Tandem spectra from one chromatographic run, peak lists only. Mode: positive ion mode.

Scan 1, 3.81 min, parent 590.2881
110.068:17 136.073:100 165.052:17 182.079:50 193.096:23 239.110:63 322.152:39 340.162:35 341.165:18 439.232:20

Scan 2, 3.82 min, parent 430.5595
70.059:19 86.090:12 110.068:100 120.078:75 141.099:15 169.095:37 178.134:23 223.155:54 227.112:47 251.149:24

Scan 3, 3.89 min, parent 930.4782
199.106:17 227.101:35 298.139:17 302.133:17 316.149:24 397.206:25 403.182:100 404.190:26 415.219:38 516.270:15

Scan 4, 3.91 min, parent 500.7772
70.061:19 84.074:22 86.091:38 129.100:49 132.078:18 159.090:100 173.126:69 215.138:61 254.114:19 272.127:16

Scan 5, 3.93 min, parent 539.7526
70.060:40 84.040:35 86.092:49 110.067:38 136.072:27 159.089:20 188.069:100 226.119:21 235.119:50 345.169:41

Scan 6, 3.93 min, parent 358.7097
70.060:28 86.091:44 116.067:20 120.078:32 128.103:16 173.127:100 185.102:38 237.133:32 254.162:60 259.156:19

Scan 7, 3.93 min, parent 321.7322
86.092:100 110.069:13 129.100:24 130.084:40 143.116:52 147.111:53 185.162:19 199.179:30 227.176:20 246.182:23

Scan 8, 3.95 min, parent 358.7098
70.060:29 86.092:72 113.068:18 116.068:36 120.076:18 173.127:100 185.102:40 237.134:28 254.162:56 259.154:33

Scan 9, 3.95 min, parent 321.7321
72.075:8 86.092:100 129.098:14 130.083:20 143.115:41 144.120:9 147.110:36 185.164:9 199.181:20 246.180:19

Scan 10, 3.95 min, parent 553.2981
86.092:17 113.067:13 120.078:14 129.099:16 166.083:17 201.123:100 202.125:13 229.118:23 297.155:24 306.147:29

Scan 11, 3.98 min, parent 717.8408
159.074:28 166.085:25 187.072:61 213.085:16 258.109:100 259.109:16 329.145:22 342.132:22 470.223:27 569.296:16

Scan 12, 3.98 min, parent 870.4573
213.086:22 287.135:32 380.153:17 398.169:100 399.169:21 497.237:47 612.304:19 628.330:59 629.331:18 870.461:17

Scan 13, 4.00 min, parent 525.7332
84.076:28 104.049:33 129.099:100 130.062:70 159.090:72 169.074:32 199.087:33 240.134:39 260.197:31 273.134:42

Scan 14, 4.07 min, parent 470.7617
86.091:17 120.077:100 121.081:13 129.099:12 181.096:10 207.112:14 233.164:16 248.161:18 349.209:12 446.264:23

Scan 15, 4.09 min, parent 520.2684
84.076:32 86.092:39 110.068:100 115.046:27 120.077:85 129.099:41 157.059:55 175.069:38 203.065:23 209.102:33

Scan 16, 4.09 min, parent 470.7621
86.091:10 120.078:100 121.082:8 147.110:10 181.096:9 207.111:11 233.164:13 248.161:18 349.210:9 446.262:17

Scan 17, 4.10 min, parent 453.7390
86.093:54 120.078:100 175.117:34 202.082:46 230.076:46 249.126:32 271.176:40 304.163:46 417.245:43 451.232:94

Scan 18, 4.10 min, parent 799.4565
86.092:28 187.107:33 272.159:14 288.155:17 300.155:100 301.160:14 399.226:48 500.271:17 512.308:22 613.355:15

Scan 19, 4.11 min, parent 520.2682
84.076:39 86.091:38 110.067:100 115.046:28 120.078:93 129.098:47 157.059:66 175.069:25 209.103:42 223.157:21

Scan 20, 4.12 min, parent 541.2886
70.060:23 110.067:73 120.078:82 141.099:48 169.095:83 223.153:100 251.151:96 286.175:60 298.140:46 445.210:19

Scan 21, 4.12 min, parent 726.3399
84.076:17 129.100:100 213.084:14 226.119:24 240.141:13 243.132:14 244.132:8 294.182:12 355.161:8 544.212:18

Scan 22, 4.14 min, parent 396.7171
86.092:39 88.034:17 112.084:22 120.078:92 141.097:22 156.101:33 175.116:27 201.122:100 249.123:22 304.163:24

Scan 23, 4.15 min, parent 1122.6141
217.118:17 328.164:22 496.255:32 514.289:100 515.290:18 592.311:14 609.339:75 610.339:16 795.463:22 906.503:17

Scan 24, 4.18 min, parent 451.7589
70.060:13 86.092:27 120.078:12 173.127:100 185.100:14 195.113:11 237.134:21 254.161:60 373.234:18 401.232:22

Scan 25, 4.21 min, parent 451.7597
70.060:21 86.092:45 173.127:100 185.101:28 195.112:11 237.135:30 254.161:51 259.155:11 373.236:16 401.229:14

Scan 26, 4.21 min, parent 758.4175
70.060:8 86.092:10 173.090:7 187.107:100 188.111:8 201.087:11 215.139:5 288.157:17 300.158:6 357.141:7

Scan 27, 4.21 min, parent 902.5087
86.094:12 136.073:7 212.140:7 302.173:6 384.202:11 454.278:15 471.261:6 573.368:6 803.439:7 902.512:100

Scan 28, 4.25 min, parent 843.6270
70.060:25 86.092:36 112.082:20 115.084:12 120.078:47 130.062:27 136.073:43 141.099:19 159.089:43 843.624:100

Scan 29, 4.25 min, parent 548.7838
70.060:16 72.075:15 110.069:9 125.066:14 136.073:100 159.090:28 235.142:38 256.143:26 284.139:18 417.717:13

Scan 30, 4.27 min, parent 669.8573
70.060:16 86.092:23 101.068:15 120.077:100 130.063:23 136.074:42 159.089:31 187.106:47 251.120:31 607.369:14

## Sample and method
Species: Homo sapiens
MS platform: maXis
Extract: ethyl acetate and methanol
Clinical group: cystic fibrosis
Material: sputum
Method: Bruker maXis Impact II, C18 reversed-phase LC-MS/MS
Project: Longitudinal CF Sputum Samples
